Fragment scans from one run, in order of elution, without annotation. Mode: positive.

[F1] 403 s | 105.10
61.0853 6
60.0819 100
58.0663 9

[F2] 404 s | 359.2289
359.2325 45
342.2005 10
341.2194 40
260.1606 6
246.1460 18
242.1506 3
228.1350 37
213.1606 14
211.1080 10
210.1250 11
200.1400 18
191.1068 17
189.1237 6
185.1654 26
183.1138 16
182.1299 12
171.1135 3
147.0770 100
132.1026 34
130.0507 18
118.0870 3
86.0974 59
72.0818 15

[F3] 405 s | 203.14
203.1400 8
102.0921 11
86.0974 100
62.0612 4

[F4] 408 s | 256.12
256.1187 54
238.1083 4
177.0552 4
137.0602 3
90.0559 13
60.0455 100

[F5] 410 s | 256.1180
256.1187 50
238.1078 3
177.0554 5
137.0604 4
90.0559 14
60.0455 100

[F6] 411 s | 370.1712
335.1343 8
178.1162 7
177.1128 100
160.1053 4
159.1022 91
141.0188 8
85.0657 21
57.0710 7

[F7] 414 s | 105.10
61.0854 7
60.0819 100
59.0740 3
58.0662 11

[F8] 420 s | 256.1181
256.1187 51
238.1085 3
177.0555 4
137.0601 4
90.0559 12
60.0455 100

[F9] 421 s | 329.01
329.0056 4
252.9978 14
251.0016 9
217.1187 4
176.9898 20
174.9928 40
98.9850 100

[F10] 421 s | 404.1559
369.1194 16
212.1003 6
211.0972 83
194.0899 6
193.0867 100
141.0189 7
137.0602 10
91.0551 29

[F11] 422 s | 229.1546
229.1556 100
211.1341 1
147.0653 6
129.0556 9
116.0714 44
111.0447 5
101.0606 5
86.0974 21
83.0866 12
70.0662 31
55.0554 4

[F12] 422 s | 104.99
61.0852 4
60.0819 100
59.0741 4
58.0662 8

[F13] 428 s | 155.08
155.0821 82
149.9726 100
131.9620 64
96.0453 4
95.0613 33
83.0612 4
69.9620 6

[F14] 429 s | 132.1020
132.1026 6
114.0921 16
96.0454 3
87.1006 3
86.0974 100
73.0296 3
72.0818 6
72.0455 4
60.0455 19

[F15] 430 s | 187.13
187.1269 100
170.0818 3
142.0692 5
104.9931 79
88.0225 72
83.0865 8

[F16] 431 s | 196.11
173.9925 3
172.9886 82
155.9816 4
154.9779 100
149.9725 51
138.0555 69
131.9619 33
113.9510 3
89.0605 5
69.0709 5

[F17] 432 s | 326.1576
268.1053 13
251.0011 18
213.1243 4
174.9928 46
152.0572 100
98.9850 75
60.0567 5
59.0615 60

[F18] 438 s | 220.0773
220.0782 100
212.0353 1
205.1598 5
203.1437 1
149.0240 3
94.0660 1

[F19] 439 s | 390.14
355.1039 4
198.0849 5
197.0816 100
180.0747 3
179.0710 56
167.0345 13
149.0240 43
141.0190 5
105.0343 29
71.0866 10
57.0711 4

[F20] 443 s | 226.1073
226.1085 40
190.0871 5
147.0448 4
107.0499 5
90.0560 12
60.0455 100

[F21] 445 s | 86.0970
86.0974 100
72.0970 1
70.0412 2
69.0709 9
53.0033 33

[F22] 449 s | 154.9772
154.9778 8
149.9725 100
131.9619 66
95.0613 23
69.9620 7

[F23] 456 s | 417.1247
267.0791 4
266.0757 58
175.0433 3
174.0393 100
134.0330 12

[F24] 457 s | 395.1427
244.0937 41
174.0394 10
112.0513 100

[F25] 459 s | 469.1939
266.0763 4
244.0938 18
227.1116 7
226.1082 100
112.0513 47
60.0455 19

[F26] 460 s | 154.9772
154.9780 8
149.9725 100
131.9619 67
95.0613 43
69.9621 6

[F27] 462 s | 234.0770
234.0776 100
217.1079 21
173.0815 5
144.9936 71
112.0741 18
88.0225 6
86.0972 6

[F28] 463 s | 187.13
187.1268 100
142.0690 4
105.0488 3
104.9931 24
88.0224 71
83.0864 9

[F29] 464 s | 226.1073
226.1080 39
208.0973 4
190.0869 4
147.0445 3
107.0499 5
90.0558 11
60.0455 100

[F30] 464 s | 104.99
88.0765 15
70.0661 9
60.0819 100
58.0662 73

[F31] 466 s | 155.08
155.0820 100
149.9724 100
138.0749 5
137.0714 94
131.9619 61
96.0452 5
95.0612 47
69.9619 5

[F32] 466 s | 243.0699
243.0706 14
212.0648 22
196.0696 3
187.0015 3
185.0417 11
183.0631 7
182.0541 5
154.0594 23
153.0513 100
136.0486 4
112.0512 84
110.0331 7
109.0254 17

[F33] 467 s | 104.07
104.0714 26
60.0819 18
58.0662 100

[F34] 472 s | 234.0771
234.0776 100
217.1080 15
173.0817 6
144.9935 70
112.0740 15
88.0226 3

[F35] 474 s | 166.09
166.0867 8
160.0459 7
144.0328 12
143.0368 15
142.0355 43
137.0300 5
131.0496 4
121.0851 6
121.0171 3
120.0814 100
120.0207 5
119.0196 17

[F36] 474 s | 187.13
187.1269 100
142.0692 5
130.9390 3
105.0490 3
104.9931 46
88.0224 67
83.0864 10

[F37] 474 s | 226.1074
226.1080 39
208.0975 3
190.0867 4
147.0448 3
107.0498 6
90.0558 15
60.0455 100

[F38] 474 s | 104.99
60.0819 3
59.0696 6
58.0662 100

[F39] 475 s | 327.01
251.0005 19
174.9927 50
98.9850 100
85.0293 4

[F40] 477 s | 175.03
175.0275 100
158.0202 4
157.0168 59
140.0798 3
129.1052 81
129.0220 15
128.1012 7
118.0872 4
88.0224 3

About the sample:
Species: Avena barbata
MS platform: Q Exactive
Preparation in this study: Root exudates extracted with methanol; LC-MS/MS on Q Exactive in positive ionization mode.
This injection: extract: methanol; method: positive mode, MS/MS, Q Exactive; material: root exudate; setting: hydroponic culture; time: 6 weeks
Project: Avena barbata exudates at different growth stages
